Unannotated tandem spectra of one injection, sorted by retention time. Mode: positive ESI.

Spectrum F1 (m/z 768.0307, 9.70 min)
{"mz_array": [117.0921, 175.1331, 233.1750, 313.1966, 389.2522, 409.2678, 438.2890, 438.7906, 447.2941, 467.3092, 493.3312, 496.3333, 496.8315, 505.3369, 525.3519, 525.8575, 554.3737, 554.8724, 563.3775, 564.3737, 583.3890, 583.8914, 612.4161, 612.9185, 621.4217, 641.4315, 641.9349, 670.4568, 670.9600, 679.4579, 699.4789, 728.4990, 728.9962, 737.5022, 757.5187, 768.0257], "intensity_array": [340, 289, 221, 152, 292, 237, 358, 207, 327, 331, 209, 424, 248, 260, 327, 195, 394, 167, 264, 151, 302, 189, 200, 199, 349, 193, 202, 181, 231, 308, 231, 185, 172, 361, 162, 999]}

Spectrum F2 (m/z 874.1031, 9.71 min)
{"mz_array": [115.0779, 117.0879, 133.0871, 157.1203, 175.1361, 197.1125, 215.1404, 233.1766, 249.0430, 258.0871, 273.1936, 313.1989, 331.2137, 394.2454, 396.8406, 429.2887, 438.2928, 447.2878, 467.8043, 505.3324, 554.3755, 555.3815, 563.3800, 583.8901, 621.4134, 622.4248, 672.3770, 679.4545, 738.4996, 787.8654, 795.5667, 825.1461, 840.5779, 853.5918, 866.1889, 874.1061], "intensity_array": [154, 250, 91, 142, 201, 93, 108, 120, 83, 75, 93, 101, 85, 97, 76, 78, 113, 233, 110, 307, 95, 77, 132, 95, 84, 95, 77, 209, 140, 90, 98, 75, 81, 108, 79, 999]}

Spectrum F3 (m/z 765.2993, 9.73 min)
{"mz_array": [117.0917, 157.1208, 175.1321, 186.1252, 233.1754, 255.1561, 371.2359, 380.2470, 389.2511, 409.2677, 409.7700, 438.2899, 447.2931, 467.3112, 493.6642, 496.3320, 496.8322, 505.3355, 525.3487, 525.8502, 554.3734, 554.8741, 563.3773, 583.3959, 603.4056, 612.4146, 612.9166, 621.4171, 622.4244, 641.4374, 641.9313, 670.4608, 679.4647, 728.4985, 737.5040, 738.5076], "intensity_array": [548, 305, 859, 317, 588, 396, 319, 297, 697, 541, 354, 718, 999, 588, 296, 719, 351, 750, 557, 298, 787, 448, 519, 526, 313, 742, 343, 523, 296, 536, 389, 524, 537, 301, 727, 317]}

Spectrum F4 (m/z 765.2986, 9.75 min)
{"mz_array": [115.0755, 117.0923, 175.1328, 186.1238, 233.1763, 291.2164, 331.2090, 380.2456, 389.2529, 409.2683, 438.2865, 438.7889, 447.2921, 467.3100, 496.3299, 496.8310, 505.3326, 525.3505, 554.3688, 554.8696, 563.3782, 583.3919, 583.8937, 584.3943, 612.4149, 612.9149, 621.4197, 641.4356, 641.9354, 670.4606, 670.9637, 679.4616, 699.4791, 728.9998, 737.5030, 738.5062], "intensity_array": [461, 692, 963, 508, 861, 543, 409, 421, 760, 799, 753, 468, 943, 636, 783, 576, 999, 804, 774, 581, 923, 865, 472, 461, 825, 568, 963, 844, 734, 439, 510, 884, 419, 430, 822, 429]}

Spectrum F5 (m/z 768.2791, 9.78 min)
{"mz_array": [117.0931, 175.1319, 186.1231, 233.1753, 371.2387, 380.2460, 389.2505, 409.2669, 409.7648, 438.2881, 438.7930, 447.2942, 467.3120, 467.8099, 496.3308, 496.8324, 505.3352, 525.3461, 525.8537, 554.3721, 554.8733, 555.3754, 563.3718, 583.3926, 612.4133, 612.9144, 613.4147, 621.4197, 641.4312, 641.9340, 670.4562, 679.4584, 699.4794, 737.4999, 757.5129, 768.2752], "intensity_array": [320, 498, 474, 581, 345, 330, 703, 466, 362, 887, 346, 771, 657, 323, 866, 382, 723, 709, 467, 874, 453, 333, 437, 692, 618, 397, 369, 744, 447, 417, 511, 594, 413, 825, 307, 999]}

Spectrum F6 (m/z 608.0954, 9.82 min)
{"mz_array": [101.0585, 115.0901, 120.0063, 175.1346, 184.8906, 186.0325, 190.9047, 196.9632, 199.0085, 255.1625, 273.0968, 284.8177, 293.1769, 313.2019, 331.2281, 351.2299, 371.2438, 380.7508, 389.2500, 429.8014, 438.2907, 438.7826, 447.2973, 449.0916, 458.2993, 505.3349, 506.3416, 525.3536, 545.3716, 563.3747, 563.4237, 564.3621], "intensity_array": [217, 235, 205, 278, 213, 191, 215, 197, 203, 213, 235, 339, 207, 398, 294, 532, 372, 227, 599, 244, 288, 313, 816, 203, 286, 607, 199, 368, 234, 999, 187, 207]}

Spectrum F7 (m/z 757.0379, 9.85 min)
{"mz_array": [108.0850, 115.0753, 117.0908, 137.1057, 157.1236, 173.1170, 175.1331, 197.1152, 233.1753, 291.2156, 313.1993, 371.2407, 380.2448, 389.2519, 409.2632, 429.2873, 438.2899, 447.2912, 487.3275, 496.3279, 505.3358, 506.3402, 525.3543, 546.3723, 554.8702, 563.3792, 564.3762, 621.4166, 622.4184, 641.9470, 661.4460, 670.4507, 679.4645, 680.4658, 737.5032, 738.5063], "intensity_array": [282, 367, 999, 139, 497, 153, 781, 180, 799, 463, 183, 147, 131, 225, 156, 209, 196, 536, 250, 153, 482, 168, 161, 148, 130, 384, 139, 482, 160, 163, 259, 150, 362, 237, 530, 163]}

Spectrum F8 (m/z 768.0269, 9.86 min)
{"mz_array": [117.0918, 175.1327, 186.1250, 233.1754, 389.2520, 409.2661, 429.2820, 435.2873, 438.2891, 438.7897, 447.2924, 467.3108, 467.8072, 496.3283, 496.8304, 505.3356, 512.6714, 525.3520, 525.8529, 554.3741, 554.8745, 563.3766, 583.3907, 612.4160, 612.9122, 621.4187, 641.4362, 641.9421, 670.4549, 670.9555, 679.4632, 699.4776, 728.4959, 729.0001, 737.5054, 768.0284], "intensity_array": [301, 230, 160, 271, 301, 342, 155, 147, 310, 150, 353, 284, 221, 291, 168, 293, 155, 362, 256, 293, 274, 240, 355, 243, 285, 262, 200, 221, 307, 214, 290, 163, 148, 168, 367, 999]}

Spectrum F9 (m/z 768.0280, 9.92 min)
{"mz_array": [117.0913, 175.1329, 186.1246, 233.1743, 351.2264, 380.2460, 389.2513, 409.2668, 438.2879, 447.2932, 467.3089, 467.8128, 496.3315, 496.8333, 505.3340, 525.3509, 525.8533, 554.3713, 554.8708, 563.3758, 583.3935, 583.8957, 612.4140, 612.9151, 621.4137, 641.4335, 641.9385, 670.4538, 670.9618, 679.4662, 680.4625, 699.4741, 728.4962, 737.5051, 738.5044, 768.0236], "intensity_array": [299, 392, 291, 208, 218, 348, 334, 392, 441, 561, 517, 271, 603, 327, 536, 464, 285, 510, 330, 333, 526, 266, 341, 239, 290, 467, 312, 321, 300, 448, 220, 226, 269, 506, 240, 999]}

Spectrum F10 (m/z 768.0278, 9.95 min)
{"mz_array": [117.0904, 175.1340, 186.1251, 233.1765, 380.2451, 389.2531, 409.2684, 438.2889, 447.2922, 467.3089, 467.8118, 496.3291, 496.8341, 505.3335, 512.6782, 525.3501, 525.8534, 554.3713, 554.8740, 563.3791, 583.3937, 583.8976, 584.3956, 612.4149, 612.9165, 621.4208, 641.4360, 641.9378, 670.4615, 670.9607, 679.4614, 699.9774, 728.5002, 737.5074, 738.5037, 768.0281], "intensity_array": [149, 241, 222, 155, 197, 198, 286, 406, 356, 458, 200, 481, 243, 367, 177, 344, 256, 380, 282, 274, 387, 212, 159, 414, 292, 320, 294, 150, 308, 169, 249, 179, 182, 282, 143, 999]}

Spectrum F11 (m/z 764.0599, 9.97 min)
{"mz_array": [115.0769, 117.0918, 157.1227, 175.1331, 186.1228, 233.1767, 291.2191, 380.2476, 389.2524, 409.2676, 438.2865, 438.7891, 447.2934, 467.3093, 496.3287, 496.8318, 505.3375, 525.3495, 525.8537, 554.3711, 554.8722, 563.3776, 583.3937, 583.8962, 612.4177, 612.9141, 621.4190, 641.4341, 670.4563, 670.9595, 679.4604, 699.4738, 699.9788, 737.5037, 738.5102, 757.5252], "intensity_array": [365, 639, 432, 865, 656, 844, 479, 462, 624, 532, 804, 400, 859, 761, 893, 500, 961, 999, 462, 782, 466, 718, 723, 457, 707, 567, 682, 525, 521, 416, 781, 373, 367, 850, 380, 343]}

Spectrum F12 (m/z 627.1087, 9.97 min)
{"mz_array": [87.0436, 97.0676, 108.0856, 117.0894, 118.0926, 175.1330, 186.9206, 215.1521, 273.1715, 313.2090, 371.2416, 380.2409, 381.2426, 389.2562, 390.2546, 409.7721, 438.2935, 447.2880, 466.2950, 467.3023, 478.9967, 496.3367, 503.3199, 505.3343, 506.3376, 525.3556, 542.0106, 554.8725, 562.3704, 563.3735, 603.9153, 621.4199, 622.4308, 623.0308, 624.0422, 625.0489], "intensity_array": [157, 163, 157, 312, 174, 354, 149, 151, 160, 151, 284, 213, 173, 721, 423, 166, 151, 999, 194, 153, 181, 256, 328, 617, 259, 169, 173, 192, 185, 749, 240, 548, 340, 161, 597, 177]}

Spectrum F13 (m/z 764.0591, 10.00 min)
{"mz_array": [117.0917, 157.1210, 175.1331, 186.1248, 233.1763, 380.2454, 389.2509, 409.2659, 429.2838, 438.2870, 447.2946, 467.3079, 467.8123, 496.3308, 496.8311, 505.3351, 525.3515, 525.8535, 554.3765, 554.8747, 563.3773, 583.3931, 583.8970, 612.4135, 612.9147, 621.4198, 641.4352, 641.9407, 670.4520, 670.9542, 679.4612, 680.4683, 699.4771, 699.9777, 728.4943, 737.5026], "intensity_array": [474, 376, 752, 562, 941, 522, 751, 609, 364, 810, 925, 834, 540, 714, 461, 999, 818, 452, 648, 367, 676, 621, 397, 701, 441, 599, 666, 442, 445, 513, 614, 365, 432, 332, 369, 879]}

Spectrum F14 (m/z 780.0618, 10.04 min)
{"mz_array": [117.0925, 175.1332, 186.1248, 233.1745, 313.1987, 371.2462, 380.2500, 389.2539, 409.2672, 409.7646, 416.2735, 438.2852, 447.2935, 467.3079, 496.3271, 505.3359, 506.3353, 512.6766, 525.3482, 525.8456, 554.3715, 563.3799, 583.3946, 583.8970, 612.4169, 612.9168, 621.4224, 641.9357, 679.4647, 680.4615, 699.4796, 699.9821, 728.4916, 737.4974, 738.5024, 778.5403], "intensity_array": [758, 937, 449, 874, 464, 474, 529, 999, 800, 429, 463, 651, 976, 574, 668, 750, 414, 410, 478, 835, 563, 751, 583, 662, 816, 496, 881, 425, 759, 472, 404, 487, 497, 963, 436, 408]}

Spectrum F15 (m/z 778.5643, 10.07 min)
{"mz_array": [115.0748, 117.0906, 157.1217, 175.1328, 186.1233, 206.1389, 233.1746, 291.2164, 371.2434, 380.2456, 389.2501, 409.2655, 438.2874, 447.2899, 454.9691, 467.3091, 467.8152, 487.3220, 496.3282, 496.8327, 505.3347, 506.3404, 525.3606, 525.8534, 554.3708, 554.8787, 561.3616, 563.3815, 583.3954, 612.4127, 621.4164, 641.4323, 670.9662, 679.4614, 699.4825, 737.5047], "intensity_array": [332, 772, 326, 569, 342, 267, 999, 221, 331, 281, 477, 280, 283, 591, 324, 308, 199, 250, 496, 301, 582, 317, 263, 263, 207, 325, 196, 558, 417, 243, 470, 295, 302, 345, 320, 559]}

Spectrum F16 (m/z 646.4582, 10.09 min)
{"mz_array": [175.1433, 208.9072, 255.1604, 313.1946, 331.2076, 380.2465, 389.2487, 389.2868, 390.2718, 409.2468, 437.2890, 437.7763, 447.2910, 448.2970, 467.8099, 496.8383, 505.3439, 506.3358, 517.8658, 525.3401, 525.8555, 548.0740, 554.3784, 555.3760, 563.3763, 598.9001, 619.4052, 621.4194, 622.4092, 632.9459, 642.4315], "intensity_array": [336, 219, 316, 474, 462, 300, 699, 228, 235, 219, 214, 228, 999, 232, 214, 381, 429, 399, 277, 212, 250, 230, 298, 284, 550, 232, 273, 990, 284, 228, 268]}

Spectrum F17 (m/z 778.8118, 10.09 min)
{"mz_array": [115.0766, 117.0914, 157.1251, 175.1337, 233.1765, 291.2155, 331.2077, 380.2465, 389.2528, 409.2673, 447.2987, 473.9819, 474.3135, 496.3325, 496.8358, 505.3374, 525.3508, 525.8564, 554.3696, 555.3745, 563.3781, 583.3907, 583.8972, 612.4125, 612.9155, 621.4191, 641.4356, 641.9322, 642.4387, 670.4529, 671.4544, 679.4547, 699.4794, 699.9757, 737.5099, 757.5255], "intensity_array": [307, 999, 287, 591, 728, 288, 315, 224, 222, 406, 484, 285, 278, 463, 209, 396, 604, 242, 459, 233, 215, 425, 341, 399, 310, 467, 318, 213, 266, 246, 252, 571, 225, 338, 443, 225]}

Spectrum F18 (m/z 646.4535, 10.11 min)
{"mz_array": [117.0959, 140.9033, 157.1250, 203.8913, 255.1638, 273.1690, 313.1985, 322.2047, 362.2346, 371.2292, 380.2432, 389.2570, 390.2546, 395.2564, 400.2578, 409.7637, 438.2911, 445.2772, 447.2930, 448.2968, 467.3171, 467.8185, 487.3549, 487.4428, 505.3302, 506.3377, 525.3456, 554.3729, 554.8790, 563.3753, 564.3680, 619.4214, 620.4050, 621.4168, 622.4205], "intensity_array": [213, 184, 246, 156, 149, 145, 300, 292, 148, 163, 269, 563, 270, 149, 190, 236, 189, 289, 860, 201, 366, 262, 143, 148, 385, 204, 245, 170, 139, 436, 226, 144, 150, 999, 382]}

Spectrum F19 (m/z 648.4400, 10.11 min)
{"mz_array": [118.0832, 157.1226, 186.1223, 218.0132, 284.8154, 313.1953, 314.1974, 322.7028, 331.2144, 371.2404, 372.2354, 380.2475, 389.2526, 390.2531, 429.2864, 429.7920, 437.2873, 437.7999, 438.2864, 447.2910, 467.3094, 467.8089, 496.3290, 503.3171, 505.3359, 506.3427, 507.3417, 525.3565, 525.8494, 563.3760, 564.3694, 583.3926, 621.4099, 622.4327, 648.4415], "intensity_array": [41, 49, 63, 39, 51, 51, 45, 42, 44, 39, 49, 40, 161, 42, 73, 62, 46, 46, 159, 239, 53, 44, 63, 65, 125, 48, 54, 116, 73, 145, 50, 60, 125, 55, 999]}

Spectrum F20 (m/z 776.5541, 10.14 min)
{"mz_array": [115.0745, 117.0915, 157.1187, 175.1318, 233.1755, 244.1702, 251.1846, 291.2205, 313.2004, 371.2425, 389.2502, 409.2743, 429.2837, 438.2892, 447.2929, 448.2962, 496.3265, 505.3354, 525.3524, 525.8498, 554.3756, 563.3842, 583.3895, 583.8947, 612.9110, 621.4211, 641.4371, 641.9370, 670.4554, 670.9582, 679.4552, 680.4648, 699.4779, 719.4965, 737.4982, 738.5070], "intensity_array": [231, 539, 168, 413, 999, 143, 118, 251, 173, 146, 215, 147, 126, 128, 343, 282, 339, 213, 258, 144, 150, 199, 181, 123, 146, 376, 185, 144, 206, 138, 335, 126, 137, 127, 183, 139]}

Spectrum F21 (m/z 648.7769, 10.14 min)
{"mz_array": [85.0763, 99.0855, 117.0873, 129.9825, 152.0670, 175.1087, 176.1333, 233.1765, 284.8198, 293.1807, 313.7032, 331.2084, 342.7276, 371.2380, 380.2537, 389.2561, 409.2720, 429.2857, 438.2976, 445.2823, 447.2920, 487.3214, 496.3334, 505.3316, 506.3430, 516.8479, 525.8454, 563.3831, 564.3679, 621.4211, 622.0718, 622.4380, 633.0107, 648.7792], "intensity_array": [92, 104, 221, 81, 81, 83, 158, 107, 120, 106, 108, 217, 89, 115, 186, 223, 140, 84, 289, 86, 446, 83, 169, 394, 138, 142, 129, 191, 132, 351, 87, 82, 84, 999]}

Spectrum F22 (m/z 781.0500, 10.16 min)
{"mz_array": [115.0756, 117.0927, 175.1318, 233.1751, 371.2441, 389.2535, 409.2698, 429.2892, 438.2867, 447.2899, 454.9704, 467.3121, 467.8053, 496.3276, 496.8368, 505.3358, 525.3495, 525.8560, 554.3730, 563.3820, 583.3918, 583.8976, 612.4165, 612.9144, 621.4191, 641.4326, 670.4617, 670.9590, 679.4665, 699.4651, 699.9796, 729.0089, 738.5057, 757.5206, 778.7773, 779.0349], "intensity_array": [361, 999, 779, 717, 284, 425, 610, 352, 563, 547, 307, 594, 321, 279, 455, 604, 504, 331, 470, 681, 655, 305, 505, 486, 453, 422, 446, 450, 542, 276, 578, 286, 361, 372, 488, 285]}

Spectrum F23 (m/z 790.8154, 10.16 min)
{"mz_array": [108.0876, 115.0767, 117.0917, 157.1281, 175.1342, 233.1758, 291.2171, 313.1958, 371.2420, 389.2544, 433.2718, 435.2849, 447.2920, 467.3092, 487.3284, 493.3278, 496.8336, 505.3398, 525.3539, 545.3621, 547.3688, 554.3742, 563.3729, 576.8899, 583.3992, 605.4160, 612.4097, 612.9163, 621.4243, 641.4305, 670.4623, 670.9612, 679.4641, 723.4894, 728.5005, 737.5042], "intensity_array": [185, 240, 999, 193, 879, 651, 175, 197, 225, 346, 216, 172, 450, 202, 203, 201, 194, 288, 268, 224, 172, 204, 335, 208, 239, 210, 378, 179, 272, 187, 243, 263, 373, 300, 208, 348]}

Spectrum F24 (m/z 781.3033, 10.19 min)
{"mz_array": [87.0460, 115.0767, 117.0904, 157.1221, 175.1348, 233.1748, 351.2241, 380.2425, 389.2488, 409.2672, 438.2955, 447.2935, 467.3072, 467.8095, 496.3318, 505.3352, 525.3546, 554.3719, 554.8709, 563.3818, 583.3917, 612.4160, 612.9180, 621.4134, 622.4200, 641.4365, 670.4603, 670.9633, 679.4598, 699.4714, 699.9818, 729.0013, 737.5044, 758.0234, 768.0150, 779.2857], "intensity_array": [398, 368, 752, 752, 724, 992, 411, 390, 891, 365, 688, 999, 795, 437, 796, 832, 669, 749, 465, 736, 356, 859, 434, 445, 425, 660, 454, 374, 984, 429, 537, 389, 618, 391, 402, 466]}

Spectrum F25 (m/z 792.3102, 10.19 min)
{"mz_array": [99.0810, 115.0763, 117.0912, 175.1338, 186.1243, 233.1746, 291.2166, 389.2550, 429.2863, 431.2872, 447.2909, 467.3088, 487.3252, 496.3350, 505.3391, 525.3569, 547.8635, 549.3564, 554.3749, 563.3804, 583.3966, 590.0631, 612.4105, 612.9026, 621.4174, 641.4417, 641.9391, 670.4608, 670.9599, 679.4615, 680.4753, 728.4962, 737.5041, 757.5199, 758.0189, 789.2792], "intensity_array": [358, 336, 999, 957, 417, 882, 554, 706, 329, 331, 648, 643, 466, 363, 724, 510, 351, 374, 759, 553, 391, 331, 501, 369, 617, 436, 505, 526, 479, 854, 376, 409, 713, 396, 423, 412]}

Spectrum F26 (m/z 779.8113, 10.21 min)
{"mz_array": [117.0928, 157.1212, 175.1319, 186.1253, 215.1482, 233.1755, 380.2463, 389.2499, 409.2668, 438.2875, 447.2925, 454.9642, 467.3074, 473.9778, 496.3288, 505.3399, 525.3507, 525.8525, 554.3729, 554.8760, 563.3762, 583.3921, 583.8953, 612.4133, 612.9141, 621.4247, 641.4381, 641.9342, 670.4568, 679.4583, 699.4738, 700.4822, 728.9979, 737.5010, 738.5146, 757.5220], "intensity_array": [622, 340, 575, 307, 321, 819, 359, 722, 370, 907, 999, 500, 435, 290, 822, 666, 471, 463, 327, 495, 671, 429, 280, 676, 426, 581, 501, 333, 352, 541, 440, 329, 291, 457, 386, 316]}

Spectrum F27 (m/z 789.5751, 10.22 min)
{"mz_array": [117.0910, 157.1218, 175.1331, 186.1242, 215.1480, 233.1765, 244.1645, 255.1554, 371.2426, 409.2667, 429.2787, 447.2964, 448.2910, 467.3074, 505.3301, 525.3511, 549.3629, 554.3776, 563.3763, 583.3906, 583.8942, 612.4083, 621.4187, 641.4387, 670.9575, 679.4645, 680.4689, 692.9672, 699.4847, 723.4885, 737.4993, 738.5014, 757.5134, 758.0237, 781.5311, 786.5308], "intensity_array": [840, 371, 853, 260, 346, 999, 346, 348, 419, 430, 297, 563, 308, 364, 531, 295, 259, 462, 510, 261, 304, 302, 449, 470, 280, 423, 290, 274, 382, 252, 360, 339, 305, 253, 267, 317]}

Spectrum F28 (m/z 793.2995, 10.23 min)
{"mz_array": [115.0729, 117.0910, 157.1198, 175.1322, 206.1385, 233.1759, 389.2526, 409.2668, 433.2788, 447.2915, 467.3069, 496.3263, 496.8342, 513.0099, 525.3511, 545.3690, 547.3663, 554.3714, 554.8684, 563.3744, 583.3989, 583.8904, 612.9138, 621.4213, 634.9279, 641.4314, 670.4584, 670.9575, 671.4600, 679.4642, 699.9869, 737.5032, 758.0235, 786.5422, 787.0411, 793.2988], "intensity_array": [254, 479, 195, 411, 211, 399, 355, 210, 231, 388, 393, 226, 224, 214, 359, 266, 241, 291, 236, 386, 210, 197, 205, 265, 247, 401, 295, 264, 229, 341, 216, 249, 232, 205, 228, 999]}

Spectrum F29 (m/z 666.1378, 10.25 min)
{"mz_array": [117.0931, 136.0654, 157.1201, 162.0490, 175.1327, 197.1153, 208.0159, 233.1768, 268.8187, 284.8137, 297.8427, 313.2020, 331.2083, 380.2563, 389.2496, 409.2669, 409.7820, 410.2834, 447.3007, 448.3022, 467.8140, 496.3382, 497.3354, 505.3355, 522.3778, 525.3384, 525.8626, 545.3621, 554.3766, 563.3713, 564.3742, 583.3929, 621.4106, 622.0231, 622.4202, 661.4462], "intensity_array": [881, 334, 371, 377, 529, 299, 289, 639, 366, 526, 310, 382, 516, 679, 999, 529, 318, 385, 809, 526, 449, 711, 387, 887, 337, 318, 337, 337, 435, 887, 422, 350, 828, 986, 572, 390]}

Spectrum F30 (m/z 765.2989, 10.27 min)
{"mz_array": [115.0763, 117.0914, 175.1331, 186.1244, 233.1751, 380.2459, 389.2536, 409.2659, 429.2785, 438.2879, 447.2952, 467.3083, 467.8092, 473.9805, 496.3280, 496.8322, 505.3340, 525.3502, 525.8528, 554.3709, 554.8729, 563.3774, 583.3945, 583.8949, 612.4114, 612.9155, 621.4176, 641.4314, 641.9343, 670.4543, 670.9611, 679.4607, 699.4741, 728.4976, 737.5042, 757.5151], "intensity_array": [448, 737, 807, 453, 670, 907, 751, 741, 355, 737, 799, 813, 379, 406, 903, 559, 829, 951, 369, 798, 519, 880, 759, 514, 568, 570, 668, 536, 514, 436, 385, 756, 423, 350, 999, 369]}

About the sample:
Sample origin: Mus musculus
Acquired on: impact
Method: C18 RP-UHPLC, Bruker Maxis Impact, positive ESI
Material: caecum tissue
Health: healthy
Extract: methanol-water (1:1)
Dataset: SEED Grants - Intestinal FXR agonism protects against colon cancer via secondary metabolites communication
